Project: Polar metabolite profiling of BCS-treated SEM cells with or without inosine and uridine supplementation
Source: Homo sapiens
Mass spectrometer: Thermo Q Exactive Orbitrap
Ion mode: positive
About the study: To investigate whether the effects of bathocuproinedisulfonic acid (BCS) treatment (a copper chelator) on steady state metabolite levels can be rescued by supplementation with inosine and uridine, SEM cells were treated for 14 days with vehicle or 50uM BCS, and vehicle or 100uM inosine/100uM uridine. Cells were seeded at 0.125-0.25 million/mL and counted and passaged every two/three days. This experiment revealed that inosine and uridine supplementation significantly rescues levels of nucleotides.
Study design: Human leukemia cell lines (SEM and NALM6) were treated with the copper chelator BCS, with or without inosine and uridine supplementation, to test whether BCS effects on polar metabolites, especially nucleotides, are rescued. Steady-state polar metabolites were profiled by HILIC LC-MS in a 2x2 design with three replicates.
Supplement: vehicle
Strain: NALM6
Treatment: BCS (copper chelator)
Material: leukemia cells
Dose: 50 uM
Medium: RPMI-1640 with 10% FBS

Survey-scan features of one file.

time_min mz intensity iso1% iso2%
9.87 327.032 1.1e5 - -
9.87 348.061 1.0e5 - -
9.87 371.315 8.0e4 - -
9.89 213.048 9.0e4 - -
9.89 95.060 6.9e4 - -
9.89 346.088 6.1e4 - -
9.91 302.243 1.2e5 - -
9.91 415.084 9.1e4 - -
9.93 289.053 6.2e5 - -
9.93 345.042 3.5e5 - -
9.93 318.081 2.6e5 - -
9.93 277.055 2.3e5 - -
9.93 205.082 1.9e5 - -
9.93 262.075 1.1e5 - -
9.93 152.057 7.9e4 - -
9.95 295.149 9.7e4 - -
9.95 491.090 8.8e4 - -
9.95 463.071 8.7e4 - -
9.95 424.108 8.0e4 - -
9.97 363.032 2.6e5 - -
9.97 274.055 1.7e5 - -
9.97 281.026 1.5e5 - -
9.97 216.196 8.7e4 - -
9.97 370.331 6.5e4 - -
9.99 489.085 2.6e5 - -
9.99 297.021 1.2e5 - -
9.99 243.061 7.9e4 - -
9.99 329.048 7.5e4 - -
9.99 142.086 6.5e4 - -
9.99 154.086 6.3e4 - -
9.99 170.045 6.2e4 - -
10.01 340.087 5.1e5 - -
10.01 227.055 2.9e5 - -
10.01 271.044 1.8e5 - -
10.01 403.084 1.6e5 - -
10.01 268.967 1.2e5 - -
10.03 182.045 1.6e5 - -
10.03 241.032 1.2e5 - -
10.03 287.064 1.1e5 - -
10.03 171.005 1.1e5 - -
10.03 411.113 9.9e4 - -
10.05 259.044 5.0e5 - -
10.05 393.102 3.9e5 - -
10.05 444.101 3.5e5 - -
10.05 448.119 2.1e5 - -
10.05 312.092 1.9e5 - -
10.05 213.039 1.6e5 - -
10.05 482.997 1.5e5 - -
10.05 113.023 8.5e4 - -
10.05 470.114 8.1e4 - -
10.05 254.084 6.6e4 - -
10.06 252.993 5.1e5 - -
10.06 348.055 4.3e5 - -
10.06 219.050 4.2e5 - -
10.06 249.060 3.1e5 - -
10.06 469.000 2.2e5 - -
10.06 200.055 1.8e5 - -
10.06 287.039 1.7e5 - -
10.06 214.082 1.3e5 - -
10.06 462.978 1.1e5 - -
10.06 589.044 1.1e5 - -
10.06 361.076 9.2e4 - -
10.06 265.055 8.8e4 - -
10.06 323.060 7.8e4 - -
10.08 275.039 6.2e5 - -
10.08 305.050 5.2e5 - -
10.08 201.039 1.8e5 - -
10.08 446.022 1.7e5 - -
10.08 243.050 1.4e5 - -
10.08 228.050 1.2e5 - -
10.08 349.087 1.2e5 - -
10.08 356.082 1.2e5 - -
10.08 426.068 1.1e5 - -
10.08 476.033 1.1e5 - -
10.08 313.066 1.0e5 - -
10.08 452.103 9.8e4 - -
10.08 396.093 9.5e4 - -
10.08 310.076 8.5e4 - -
10.08 147.029 8.0e4 - -
10.08 419.113 7.7e4 - -
10.08 225.039 7.6e4 - -
10.08 331.077 7.6e4 - -
10.10 447.018 6.9e5 13 -
10.10 304.066 4.3e5 - -
10.10 350.071 4.0e5 - -
10.10 584.088 2.6e5 - -
10.10 334.076 2.6e5 - -
10.10 426.090 2.0e5 - -
10.10 458.022 1.5e5 - -
10.10 343.039 1.2e5 - -
10.10 345.081 9.9e4 - -
10.10 426.123 9.5e4 - -
10.10 172.116 7.9e4 - -
10.10 144.029 7.0e4 - -
10.10 142.050 6.9e4 - -
10.10 152.071 6.9e4 - -
10.12 441.066 3.5e5 - -
10.12 167.034 1.7e5 - -
10.12 286.055 1.2e5 - -
10.12 310.310 8.6e4 - -
10.12 269.211 8.3e4 - -
10.12 379.087 8.2e4 - -
10.12 139.039 8.1e4 - -
10.12 189.051 8.1e4 - -
10.14 303.047 5.2e5 - -
10.14 405.009 4.8e5 - -
10.14 363.091 4.1e5 - -
10.14 335.058 3.8e5 - -
10.14 295.065 1.8e5 - -
10.14 391.086 8.3e4 - -
10.14 320.060 6.4e4 - -
10.16 214.091 4.9e5 - -
10.16 484.129 1.7e5 - -
10.16 191.019 1.5e5 - -
10.16 286.076 1.3e5 - -
10.16 438.095 1.0e5 - -
10.16 291.032 9.3e4 - -
10.16 241.067 9.1e4 - -
10.16 175.148 8.2e4 - -
10.16 414.059 7.7e4 - -
10.16 746.604 7.1e4 - -
10.18 337.171 2.8e5 - -
10.18 321.092 2.7e5 - -
10.18 239.066 2.4e5 - -
10.18 231.097 2.3e5 - -
10.18 330.102 1.8e5 - -
10.18 249.108 1.2e5 - -
10.18 231.061 9.3e4 - -
10.18 128.143 8.3e4 - -
10.18 381.102 7.3e4 - -
10.18 233.065 7.1e4 - -
10.20 303.082 3.8e5 - -
10.20 261.060 3.7e5 - -
10.20 258.060 1.7e5 - -
10.20 233.015 1.1e5 - -
10.20 364.096 7.2e4 - -
10.22 627.948 3.0e5 - -
10.22 759.974 2.6e5 - -
10.22 333.093 2.2e5 - -
10.22 422.035 2.2e5 - -
10.22 152.056 1.7e5 - -
10.22 746.097 1.2e5 - -
10.22 81.998 8.1e4 - -
10.22 135.101 7.3e4 - -
10.22 163.133 7.3e4 - -
10.24 345.112 1.8e5 - -
10.24 200.040 1.6e5 - -
10.24 551.953 1.6e5 - -
10.24 165.051 1.4e5 - -
10.24 231.050 1.2e5 - -
10.24 408.080 9.2e4 - -
10.24 158.045 7.3e4 - -
10.26 546.999 1.5e5 - -
10.26 155.034 1.2e5 - -
10.28 348.070 4.0e5 - -
10.28 156.029 1.9e5 - -
10.28 589.009 1.3e5 - -
10.28 422.337 1.2e5 - -
10.28 176.038 1.2e5 - -
10.28 280.066 1.0e5 - -
10.28 283.175 8.4e4 - -
10.28 169.086 7.6e4 - -
10.28 218.066 7.3e4 - -
10.28 168.065 7.1e4 - -
10.30 364.065 5.8e5 - -
10.30 102.128 5.6e5 - -
10.30 400.305 8.4e4 - -
10.30 384.295 7.1e4 - -
10.30 548.504 6.8e4 - -
10.32 564.921 8.7e4 - -
10.32 507.964 8.1e4 - -
10.34 381.082 5.0e5 - -
10.34 195.977 1.5e5 - -
10.34 130.123 1.1e5 - -
10.34 708.487 9.8e4 - -
10.34 314.146 9.7e4 - -
10.34 404.060 9.0e4 - -
10.34 178.951 8.3e4 - -
10.34 212.084 8.2e4 - -
10.34 349.064 8.0e4 - -
10.34 567.969 7.7e4 - -
10.34 141.029 5.8e4 - -
10.35 706.014 5.1e5 34 -
10.35 428.106 2.8e5 - -
10.35 134.039 1.9e5 - -
10.35 134.086 1.2e5 - -
10.35 319.113 1.2e5 - -
10.35 177.061 9.6e4 - -
10.35 184.082 9.2e4 - -
10.35 123.092 8.9e4 - -
10.35 114.066 7.1e4 - -
10.37 178.048 1.9e5 - -
10.37 444.331 1.4e5 - -
10.37 514.385 1.1e5 - -
10.37 429.037 1.0e5 - -
10.37 175.071 9.6e4 - -
10.37 87.055 8.7e4 - -
10.37 162.112 8.5e4 - -
10.39 353.093 9.3e5 10 -
10.39 131.045 6.0e5 - -
